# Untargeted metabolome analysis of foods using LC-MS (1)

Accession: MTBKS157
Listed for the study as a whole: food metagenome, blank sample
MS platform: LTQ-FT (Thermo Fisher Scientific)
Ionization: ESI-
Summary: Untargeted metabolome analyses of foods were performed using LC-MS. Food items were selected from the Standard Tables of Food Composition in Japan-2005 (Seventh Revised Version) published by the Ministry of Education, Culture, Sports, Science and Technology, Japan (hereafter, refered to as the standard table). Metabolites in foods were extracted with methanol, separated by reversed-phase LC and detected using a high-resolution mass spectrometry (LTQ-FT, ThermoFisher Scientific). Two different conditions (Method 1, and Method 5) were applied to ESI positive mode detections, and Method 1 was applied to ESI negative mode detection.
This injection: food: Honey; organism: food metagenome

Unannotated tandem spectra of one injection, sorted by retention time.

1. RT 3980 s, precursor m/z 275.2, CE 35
strong (>30%): 257.2
weak (<5%): 259.2

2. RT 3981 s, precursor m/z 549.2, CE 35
strong (>30%): 503.3
medium (5-30%): 489.2 502.7 531.4
weak (<5%): 311.3 389.0 393.7 396.4 399.2 453.0 459.2 505.4 512.0

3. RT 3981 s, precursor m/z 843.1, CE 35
strong (>30%): 623.3 669.3 770.8 794.8 797.5 799.3 820.8 824.1 825.2
medium (5-30%): 501.3 712.3 774.3 783.8 796.4 798.6 804.2 806.7

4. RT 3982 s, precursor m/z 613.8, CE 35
strong (>30%): 335.6 355.2 383.5 425.6 523.0 555.4 566.9 569.7 577.2 595.1 596.3
medium (5-30%): 271.4 283.0 285.5 293.3 386.1 387.2 413.0 457.3 464.6 467.2 469.2 492.4 493.4 496.3 517.3 541.8 544.8 550.4 554.3 567.5

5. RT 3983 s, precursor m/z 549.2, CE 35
strong (>30%): 503.2
medium (5-30%): 531.3
weak (<5%): 325.1 453.4 532.1

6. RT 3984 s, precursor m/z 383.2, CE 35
strong (>30%): 321.2 339.2
medium (5-30%): 295.3 311.3 365.3
weak (<5%): 293.2 341.2

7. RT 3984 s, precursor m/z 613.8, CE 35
strong (>30%): 255.2 271.0 340.7 345.9 370.2 442.4 451.1 511.2 515.3 525.4 553.4 565.4 567.3 568.6 582.2 595.0 595.6 613.8
medium (5-30%): 238.0 309.5 312.2 332.8 335.4 343.4 366.1 375.6 452.3 483.4 489.2 518.4 548.8 556.2 569.9 578.2 586.1 603.0

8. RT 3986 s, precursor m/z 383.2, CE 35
strong (>30%): 321.2 339.3
medium (5-30%): 295.3 311.3 365.3
weak (<5%): 277.2 293.3

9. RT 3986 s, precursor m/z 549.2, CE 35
strong (>30%): 503.4
medium (5-30%): 292.2 369.1 445.4 473.3 476.8 502.6 504.3 531.4
weak (<5%): 247.2 299.9 401.1 420.3 443.3 447.5 459.2 467.3 469.2 479.6 481.5 484.9 505.9 511.3 519.5 532.3 539.6

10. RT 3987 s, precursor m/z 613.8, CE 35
strong (>30%): 271.5 428.2 471.9 493.2 505.2 546.2 595.2
medium (5-30%): 255.0 297.3 313.2 327.4 340.7 371.2 399.5 402.4 411.4 414.3 441.2 455.2 463.0 465.3 478.5 492.3 517.3 523.0 533.5 543.4 550.3 565.2 567.0 570.6 571.3 577.2 579.8 596.2 614.0

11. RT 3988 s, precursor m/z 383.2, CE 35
strong (>30%): 321.2 339.2
medium (5-30%): 295.3 365.2
weak (<5%): 277.3 311.3

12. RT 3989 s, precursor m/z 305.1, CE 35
strong (>30%): 127.1 142.9 161.0 215.1 286.3 287.2
medium (5-30%): 97.0 101.0 112.9 118.9 123.0 125.0 136.9 155.1 167.0 173.0 179.0 185.1 196.9 201.1 217.2 227.0 233.1 245.1 258.3 259.2 261.2 263.2 269.0 275.1 277.1 285.0
weak (<5%): 114.8 208.9 229.1 246.8

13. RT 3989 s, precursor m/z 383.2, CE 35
strong (>30%): 321.2 322.3 339.3 340.3
medium (5-30%): 295.3 296.3 366.4
weak (<5%): 311.5 312.2 365.2

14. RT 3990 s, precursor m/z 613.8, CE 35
strong (>30%): 391.3 465.5 503.0 516.3 566.2 570.1 577.2
medium (5-30%): 178.8 233.3 286.3 310.3 340.9 343.6 352.0 406.9 419.4 447.3 452.6 478.7 480.5 482.2 515.5 517.6 523.0 594.3 595.5 596.6

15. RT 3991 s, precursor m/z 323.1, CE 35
strong (>30%): 100.9 143.0 160.9 233.0 305.1
medium (5-30%): 112.9 118.9 125.0 135.0 179.0 202.9 220.8 235.1 263.2 275.0 276.9 278.4 279.1 295.1
weak (<5%): 96.7 99.0 129.0 131.0 158.8 165.1 209.3 249.2 265.1 269.3 283.4 293.1 309.0

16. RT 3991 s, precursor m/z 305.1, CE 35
strong (>30%): 143.0 215.1 286.2 287.2
medium (5-30%): 97.0 99.0 101.0 113.0 125.1 126.9 134.9 158.9 160.9 167.1 178.8 197.1 217.1 230.9 233.1 245.0 247.1 251.1 258.9 260.4 261.2 262.9 269.1 275.1 277.2 288.2
weak (<5%): 111.0 114.9 138.9 174.9 187.1 227.1

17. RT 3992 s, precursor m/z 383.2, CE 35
strong (>30%): 321.3 322.3 339.3 340.2
medium (5-30%): 295.3 296.2 312.3 365.2 366.2
weak (<5%): 277.4 311.5

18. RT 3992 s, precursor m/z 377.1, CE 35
strong (>30%): 161.0 178.9 333.2 341.1 358.2 359.2
medium (5-30%): 112.8 124.8 139.2 183.0 197.2 221.1 226.1 250.5 257.0 263.0 268.3 275.1 281.1 287.0 290.1 295.1 309.8 315.3 323.0 330.3 331.0 332.3 338.9 347.7 360.4
weak (<5%): 251.3 253.9 267.2 292.1 361.3

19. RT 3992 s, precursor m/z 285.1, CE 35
strong (>30%): 241.2 267.1
medium (5-30%): 151.0 223.2 229.2 239.1 243.1 257.1 269.1 285.2
weak (<5%): 92.8 99.1 141.0 153.9 165.1 167.0 171.1 177.2 185.1 195.1 213.1 215.2 225.3 254.8 255.7 264.6 265.3

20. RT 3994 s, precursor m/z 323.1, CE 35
strong (>30%): 112.9 160.9 233.0 305.2
medium (5-30%): 101.0 118.9 124.9 131.0 143.0 178.9 197.1 203.1 221.1 235.1 245.2 275.0 277.2 279.3
weak (<5%): 110.9 155.0 156.9 167.1 215.1 251.2 263.0 278.2 293.3

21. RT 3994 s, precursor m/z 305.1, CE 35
strong (>30%): 113.0 143.0 161.0 215.1 286.3 287.2
medium (5-30%): 97.0 100.8 125.1 127.0 130.9 155.2 159.0 166.9 179.0 185.1 196.9 203.3 209.5 221.3 231.1 245.0 259.1 261.1 275.1 277.2 290.0
weak (<5%): 115.0 141.1 163.0 195.2 217.0 260.4 262.0 269.0 270.2

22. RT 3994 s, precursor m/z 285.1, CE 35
strong (>30%): 241.2 267.2
medium (5-30%): 151.0 213.2 223.2 225.2 239.2 257.2 268.2 269.1 285.1
weak (<5%): 107.0 167.2 169.0 197.2 202.2 205.1 207.1 211.2 214.3 215.3 228.9 249.1 253.1 255.9 265.2

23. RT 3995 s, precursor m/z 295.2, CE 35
strong (>30%): 251.3 277.3
medium (5-30%): 235.1 249.1 267.2
weak (<5%): 127.1 189.3 199.1 204.8 209.2 217.3 223.0 231.1 233.2 237.2 253.4 259.9 265.0 279.2 295.1

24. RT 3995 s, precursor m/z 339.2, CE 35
strong (>30%): 295.3
medium (5-30%): 182.9 321.2
weak (<5%): 293.3

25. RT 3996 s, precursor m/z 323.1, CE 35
strong (>30%): 101.0 113.0 142.9 161.0 233.1 305.2
medium (5-30%): 119.0 125.0 131.0 179.0 203.1 221.1 235.2 275.1 277.2 278.4
weak (<5%): 139.1 141.1 151.0 154.9 158.9 167.0 172.9 215.1 245.1 250.9 257.0 263.2 279.2 293.1

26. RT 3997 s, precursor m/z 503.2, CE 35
strong (>30%): 178.9 323.2 455.4 458.5 485.5 486.3
medium (5-30%): 161.1 221.1 245.1 279.2 338.8 341.1 345.7 355.1 371.3 380.3 395.3 399.5 411.3 413.2 415.0 435.2 439.2 441.6 443.2 444.6 448.2 454.2 456.4 457.6 459.3 460.2 470.8 472.0 484.4 487.5

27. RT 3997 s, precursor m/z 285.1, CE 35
strong (>30%): 241.2 267.2
medium (5-30%): 151.0 223.2 225.2 239.2 243.0 257.1 268.1
weak (<5%): 153.9 155.0 169.2 207.1 211.1 213.1 214.1 215.0 265.2 269.2 285.1

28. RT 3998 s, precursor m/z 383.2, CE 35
strong (>30%): 321.3 322.2 340.3
medium (5-30%): 296.4 312.4 339.1 366.2
weak (<5%): 294.4 295.8 311.8 365.3

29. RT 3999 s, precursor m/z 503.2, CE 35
strong (>30%): 161.1 323.2 341.2 455.5 456.9 458.3 459.2 485.4
medium (5-30%): 149.0 178.9 221.1 233.2 257.2 262.1 269.1 281.1 315.1 325.3 331.3 333.5 339.2 374.9 386.3 395.4 409.5 411.6 412.4 415.4 423.6 431.2 443.6 467.6 472.6 473.4 483.1 487.4

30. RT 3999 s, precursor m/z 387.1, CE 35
strong (>30%): 341.1 369.4
medium (5-30%): 242.9 289.4 322.5 324.2 325.3 343.4 351.4 368.4 371.4
weak (<5%): 179.0 225.1 250.9 293.4 297.4 313.1 326.1 342.8 344.3 357.2 359.1
